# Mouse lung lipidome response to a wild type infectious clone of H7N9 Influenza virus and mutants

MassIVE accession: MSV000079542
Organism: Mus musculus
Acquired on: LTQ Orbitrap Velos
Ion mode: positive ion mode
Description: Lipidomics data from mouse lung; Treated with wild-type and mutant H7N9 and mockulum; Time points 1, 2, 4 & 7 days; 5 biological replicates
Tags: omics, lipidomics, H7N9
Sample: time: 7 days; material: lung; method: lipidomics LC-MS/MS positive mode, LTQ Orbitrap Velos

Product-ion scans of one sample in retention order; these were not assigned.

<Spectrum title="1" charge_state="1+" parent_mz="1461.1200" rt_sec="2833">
<mz>703.659 704.652 705.653 718.751 730.615 731.647 756.629 757.643 758.630 770.592 771.619 772.699 939.689 940.727 941.702</mz>
<I>39 60 31 3 9 9 43 92 57 6 9 6 45 100 91</I>
</Spectrum>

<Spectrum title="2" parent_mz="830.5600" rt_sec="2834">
<mz>183.977 502.443 645.540 646.504 647.538 769.728 770.529 771.531 811.864 812.694</mz>
<I>100 4 5 5 3 4 31 15 8 18</I>
</Spectrum>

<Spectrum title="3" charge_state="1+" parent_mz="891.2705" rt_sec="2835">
<mz>184.016 219.083 521.623 571.219 589.415 591.691 628.557 631.780 650.698 705.565 706.602 707.771 785.766 789.670 792.610 802.620 803.663 830.699 831.603 832.784 833.431 845.751 846.931 854.911 855.745 859.682 872.844 873.787</mz>
<I>7 7 8 11 8 7 26 9 11 11 39 12 12 11 13 7 14 12 20 25 8 7 18 12 9 7 85 100</I>
</Spectrum>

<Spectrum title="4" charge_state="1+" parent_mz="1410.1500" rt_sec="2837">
<mz>703.645 704.625 705.648 706.634 707.605 718.604 719.690 720.732 886.740 887.791 888.751 889.720 890.702</mz>
<I>42 91 100 92 43 4 4 5 7 36 68 93 61</I>
</Spectrum>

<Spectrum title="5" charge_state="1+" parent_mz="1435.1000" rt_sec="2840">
<mz>703.639 704.638 705.645 718.776 719.737 730.610 731.635 732.696 744.698 745.647 746.695 913.710 914.687 915.702 1376.296</mz>
<I>58 60 31 3 4 46 74 64 3 6 5 40 94 100 4</I>
</Spectrum>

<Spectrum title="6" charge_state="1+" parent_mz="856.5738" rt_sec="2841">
<mz>184.043 324.305 325.388 390.346 570.395 571.465 611.678 612.609 671.591 769.602 797.709 811.584 838.807</mz>
<I>100 7 4 4 10 8 6 35 16 5 3 11 6</I>
</Spectrum>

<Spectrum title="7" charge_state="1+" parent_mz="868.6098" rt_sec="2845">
<mz>183.996 239.958 258.009 271.136 281.231 480.357 564.257 575.540 584.301 611.653 653.627 681.635 683.614 684.983 701.698 725.710 767.615 770.635 787.801 792.685 805.571 808.668 809.580 810.665 832.725 836.786 850.542 851.461</mz>
<I>15 6 75 7 8 11 11 6 11 54 9 6 100 8 7 14 17 10 7 6 9 14 13 21 11 15 79 9</I>
</Spectrum>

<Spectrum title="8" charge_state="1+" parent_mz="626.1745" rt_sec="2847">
<mz>237.061 237.778 311.095 502.576 608.953</mz>
<I>100 7 11 5 4</I>
</Spectrum>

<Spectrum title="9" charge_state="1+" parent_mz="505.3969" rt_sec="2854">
<mz>184.077 195.010 221.126 267.276 281.226 282.156 283.103 299.254 300.325 341.218 350.362 401.413 409.871 417.445 445.416 446.295 447.360 448.449 449.478 459.470 460.302 462.253 473.496 482.818 487.485 488.336 489.061 497.035</mz>
<I>31 8 7 6 13 9 10 14 9 6 11 9 8 15 30 10 22 8 9 19 78 7 7 7 100 24 7 29</I>
</Spectrum>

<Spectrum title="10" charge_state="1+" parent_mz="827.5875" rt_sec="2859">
<mz>184.055 529.402 628.704 641.656 642.747 645.635 767.682 768.604 769.590 809.492 810.674</mz>
<I>20 4 7 3 17 19 3 11 100 29 5</I>
</Spectrum>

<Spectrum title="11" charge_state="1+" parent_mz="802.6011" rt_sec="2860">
<mz>184.009 400.376 402.428 418.418 504.332 617.627 619.615 661.630 683.676 742.692 743.506 744.570 759.493 766.727 767.755 783.912 784.778 785.785</mz>
<I>26 5 4 3 4 17 13 4 4 8 100 49 4 4 3 7 37 7</I>
</Spectrum>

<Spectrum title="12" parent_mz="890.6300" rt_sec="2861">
<mz>504.349 575.522 599.583 606.137 611.644 627.423 629.801 630.612 649.675 696.573 703.712 705.721 706.529 707.597 727.985 728.658 785.978 803.629 809.729 827.988 830.632 832.651 844.903 845.991 854.689 858.408 872.797 873.734</mz>
<I>8 8 6 11 14 16 7 19 10 6 11 100 8 69 6 15 7 12 10 10 11 18 7 6 13 7 58 26</I>
</Spectrum>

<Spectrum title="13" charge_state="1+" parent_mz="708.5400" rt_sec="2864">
<mz>184.072 185.076 186.077</mz>
<I>100 25 12</I>
</Spectrum>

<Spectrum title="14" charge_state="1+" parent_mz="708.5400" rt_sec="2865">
<mz>183.997 184.992 185.995</mz>
<I>100 32 15</I>
</Spectrum>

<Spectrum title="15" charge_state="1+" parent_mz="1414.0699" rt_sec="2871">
<mz>706.663 707.637 708.588 720.611 721.647 722.610 890.726 891.734 1355.158</mz>
<I>62 100 57 8 15 9 7 5 5</I>
</Spectrum>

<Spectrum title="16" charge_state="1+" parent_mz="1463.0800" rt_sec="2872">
<mz>706.619 707.629 720.597 721.618 756.634 757.626 770.745 771.645 889.737 890.685 939.752 940.803 1404.190</mz>
<I>88 70 11 11 88 100 12 15 4 5 5 6 8</I>
</Spectrum>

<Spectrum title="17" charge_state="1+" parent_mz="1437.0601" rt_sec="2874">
<mz>706.615 707.619 720.616 721.615 729.633 730.625 731.603 744.648 745.705 889.665 890.742 913.715 914.740 1378.206</mz>
<I>86 80 13 13 7 100 97 12 11 4 4 5 7 8</I>
</Spectrum>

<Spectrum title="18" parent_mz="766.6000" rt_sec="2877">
<mz>184.061 496.452 583.608 623.679 624.678 625.596 707.542 708.617 721.446 734.757 748.504 749.543</mz>
<I>100 22 12 3 5 37 62 10 6 6 5 3</I>
</Spectrum>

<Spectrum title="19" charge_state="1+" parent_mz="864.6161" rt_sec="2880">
<mz>679.694 728.540 747.623 767.684 777.796 805.214 806.624 807.472 846.636 847.951</mz>
<I>52 3 4 6 6 11 100 4 7 3</I>
</Spectrum>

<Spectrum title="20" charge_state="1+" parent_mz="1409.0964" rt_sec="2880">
<mz>703.622 706.595 717.664 720.603 889.619</mz>
<I>62 73 3 8 100</I>
</Spectrum>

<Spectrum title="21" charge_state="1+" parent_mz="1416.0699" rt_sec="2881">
<mz>124.999 184.072 185.076 186.077</mz>
<I>8 100 23 13</I>
</Spectrum>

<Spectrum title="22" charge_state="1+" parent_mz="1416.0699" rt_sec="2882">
<mz>706.588 707.566 708.593 709.574 710.577 720.673 721.596 722.625 723.646 724.674 890.718 891.709 892.698 1356.980</mz>
<I>24 78 100 76 28 3 11 15 11 5 3 7 7 8</I>
</Spectrum>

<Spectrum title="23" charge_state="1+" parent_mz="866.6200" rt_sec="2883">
<mz>184.091 538.428 542.615 568.442 593.678 603.417 625.638 639.626 678.737 679.710 680.892 681.632 683.689 707.636 725.713 728.734 759.556 764.607 779.784 790.541 803.872 807.627 808.663 822.651 828.662 834.607 848.720 849.750</mz>
<I>14 4 5 13 11 5 9 4 5 5 11 100 10 6 5 10 5 5 4 5 7 36 29 5 8 6 50 12</I>
</Spectrum>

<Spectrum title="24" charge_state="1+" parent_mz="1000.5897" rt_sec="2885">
<mz>276.970 398.818 416.299 446.192 523.407 528.651 599.581 604.688 638.593 684.678 692.539 720.560 761.923 808.698 815.265 816.257 818.391 820.461 911.713 913.747 914.849 955.735 958.034 962.314 968.818 972.060 982.906 983.877</mz>
<I>11 7 34 7 11 14 6 11 9 24 11 6 12 11 7 11 6 29 10 6 8 8 7 14 8 14 100 8</I>
</Spectrum>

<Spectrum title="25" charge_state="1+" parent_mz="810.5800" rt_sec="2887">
<mz>184.015 184.993 186.038 187.018 728.649</mz>
<I>100 43 29 5 10</I>
</Spectrum>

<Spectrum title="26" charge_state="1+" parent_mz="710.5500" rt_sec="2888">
<mz>124.999 184.072 185.076 186.077 187.080</mz>
<I>5 100 43 50 13</I>
</Spectrum>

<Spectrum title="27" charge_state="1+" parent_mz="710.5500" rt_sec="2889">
<mz>184.036 185.021 186.020 187.008 188.094</mz>
<I>100 51 64 19 4</I>
</Spectrum>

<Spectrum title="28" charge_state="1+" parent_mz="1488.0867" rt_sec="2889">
<mz>706.603 707.604 720.594 781.682 782.638 796.602 889.717 965.719 1429.069</mz>
<I>83 5 12 4 100 15 4 5 6</I>
</Spectrum>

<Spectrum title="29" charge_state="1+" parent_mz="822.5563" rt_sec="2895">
<mz>183.972 184.780 198.031 478.459 496.463 637.618 638.681 639.559 762.578 763.565 804.602 805.571</mz>
<I>85 4 4 7 4 5 10 6 39 23 100 5</I>
</Spectrum>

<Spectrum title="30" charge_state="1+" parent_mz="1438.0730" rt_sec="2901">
<mz>706.652 707.627 720.644 721.632 732.651 733.638 746.655 747.663 889.695 890.731 915.703 916.772 1380.131</mz>
<I>96 84 14 13 100 97 16 15 6 5 6 6 12</I>
</Spectrum>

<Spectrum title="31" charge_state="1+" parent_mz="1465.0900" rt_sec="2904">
<mz>732.606 733.579 746.600 747.624 915.627 916.689 1406.139</mz>
<I>99 100 13 16 7 6 6</I>
</Spectrum>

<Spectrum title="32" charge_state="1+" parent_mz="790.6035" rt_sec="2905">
<mz>184.053 605.612 649.562 650.582 731.588 732.654 772.719</mz>
<I>20 95 100 3 3 18 4</I>
</Spectrum>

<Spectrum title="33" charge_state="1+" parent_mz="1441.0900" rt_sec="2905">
<mz>706.603 707.605 708.598 709.586 720.688 721.631 722.612 723.689 732.643 733.637 734.642 735.647 746.636 747.637 748.637 749.640 890.645 891.733 916.686 917.709 918.736 1382.181</mz>
<I>43 97 81 38 7 12 15 5 37 98 100 47 6 14 14 7 4 5 5 6 4 13</I>
</Spectrum>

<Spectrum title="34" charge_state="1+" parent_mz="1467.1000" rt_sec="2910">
<mz>732.682 733.659 734.647 735.636 746.659 747.662 748.678 749.687 916.752 917.724 918.738 1408.224</mz>
<I>40 99 100 41 6 14 16 6 5 7 4 6</I>
</Spectrum>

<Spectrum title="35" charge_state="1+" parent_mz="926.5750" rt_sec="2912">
<mz>262.267 301.113 302.029 478.486 494.355 506.378 550.383 573.370 584.730 586.486 602.751 651.706 653.836 658.338 713.413 720.928 729.542 752.810 762.737 765.077 785.471 786.887 809.836 816.749 826.353 867.746 890.716 908.747</mz>
<I>16 23 17 21 21 21 21 21 40 18 28 61 18 18 20 25 18 33 27 19 32 19 18 17 23 37 28 100</I>
</Spectrum>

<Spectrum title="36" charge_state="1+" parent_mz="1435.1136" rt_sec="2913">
<mz>703.659 706.644 717.688 728.606 729.652 732.623 746.744 889.783 915.685 916.795</mz>
<I>52 8 4 5 13 79 9 11 100 3</I>
</Spectrum>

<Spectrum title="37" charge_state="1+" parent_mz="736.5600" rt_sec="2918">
<mz>124.999 184.072 185.076 186.077 187.080</mz>
<I>3 100 41 47 11</I>
</Spectrum>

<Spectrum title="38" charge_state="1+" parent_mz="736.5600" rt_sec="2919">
<mz>184.005 185.005 186.011 186.985</mz>
<I>100 49 56 14</I>
</Spectrum>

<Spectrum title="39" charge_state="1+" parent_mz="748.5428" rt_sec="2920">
<mz>184.033 198.050 496.432 564.583 565.565 688.550 689.557 730.579</mz>
<I>100 4 3 8 7 38 28 47</I>
</Spectrum>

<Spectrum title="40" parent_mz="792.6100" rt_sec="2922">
<mz>184.052 607.647 623.578 651.635 733.600 734.667 774.612</mz>
<I>27 15 100 15 7 13 9</I>
</Spectrum>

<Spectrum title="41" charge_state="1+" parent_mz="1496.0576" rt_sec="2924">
<mz>476.471 732.739 733.492 746.717 747.695 748.747 749.693 762.722 763.782 764.687 778.684 790.735 1051.930 1129.808 1130.478 1131.539 1226.057 1313.224 1408.138 1410.125 1437.318 1450.244</mz>
<I>4 52 8 20 12 9 5 12 15 100 12 4 5 39 73 4 4 4 7 3 23 4</I>
</Spectrum>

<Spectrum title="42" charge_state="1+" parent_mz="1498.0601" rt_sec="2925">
<mz>706.876 732.676 733.727 734.720 746.772 747.785 748.723 749.612 764.736 765.832 766.677 780.755 792.688 915.715 949.865 1003.091 1004.945 1131.831 1132.649 1439.399</mz>
<I>4 51 22 11 10 3 8 3 10 18 100 9 7 5 6 4 6 36 10 5</I>
</Spectrum>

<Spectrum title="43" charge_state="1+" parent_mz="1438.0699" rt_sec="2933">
<mz>706.574 720.613 732.615 733.641 746.615 889.632 915.681 916.624 1379.179</mz>
<I>92 15 100 4 14 6 8 4 7</I>
</Spectrum>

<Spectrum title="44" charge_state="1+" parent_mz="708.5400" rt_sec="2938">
<mz>184.072 185.076 186.077</mz>
<I>100 26 12</I>
</Spectrum>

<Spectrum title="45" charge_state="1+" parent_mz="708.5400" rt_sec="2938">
<mz>184.027 184.990 186.016</mz>
<I>100 30 14</I>
</Spectrum>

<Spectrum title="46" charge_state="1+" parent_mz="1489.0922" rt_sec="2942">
<mz>706.641 707.610 708.640 732.640 733.627 746.664 756.664 757.945 758.672 759.332 772.621 782.670 783.663 784.729 915.670 941.649 1431.214</mz>
<I>9 12 5 97 4 15 5 9 100 3 14 10 18 11 7 6 6</I>
</Spectrum>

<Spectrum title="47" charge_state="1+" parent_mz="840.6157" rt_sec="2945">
<mz>654.690 655.624 656.385 699.581 782.631 822.651</mz>
<I>4 100 5 26 28 3</I>
</Spectrum>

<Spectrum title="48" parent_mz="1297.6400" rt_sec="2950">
<mz>319.321 457.352 480.512 513.439 564.427 566.490 623.777 732.736 746.690 748.621 782.524 805.597 806.806 816.828 861.597 969.550 1041.733 1112.223 1114.858 1156.647 1168.869 1169.894 1197.838 1237.839 1238.970 1279.049 1280.260 1281.102</mz>
<I>15 6 12 11 5 27 13 100 50 7 17 11 36 10 10 25 29 34 51 22 20 14 13 26 26 28 14 5</I>
</Spectrum>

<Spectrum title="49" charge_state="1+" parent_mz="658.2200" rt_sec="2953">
<mz>163.060 223.062 237.078 238.078 239.074</mz>
<I>6 4 100 31 41</I>
</Spectrum>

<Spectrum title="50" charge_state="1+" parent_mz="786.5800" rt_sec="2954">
<mz>120.966 124.999 164.007 184.072 185.076 186.077 187.080 623.500 645.481</mz>
<I>4 4 8 100 40 37 8 6 20</I>
</Spectrum>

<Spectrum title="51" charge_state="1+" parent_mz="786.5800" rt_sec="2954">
<mz>183.992 184.997 186.007 187.066 645.521 663.657 727.503 743.495</mz>
<I>71 34 30 7 78 8 8 100</I>
</Spectrum>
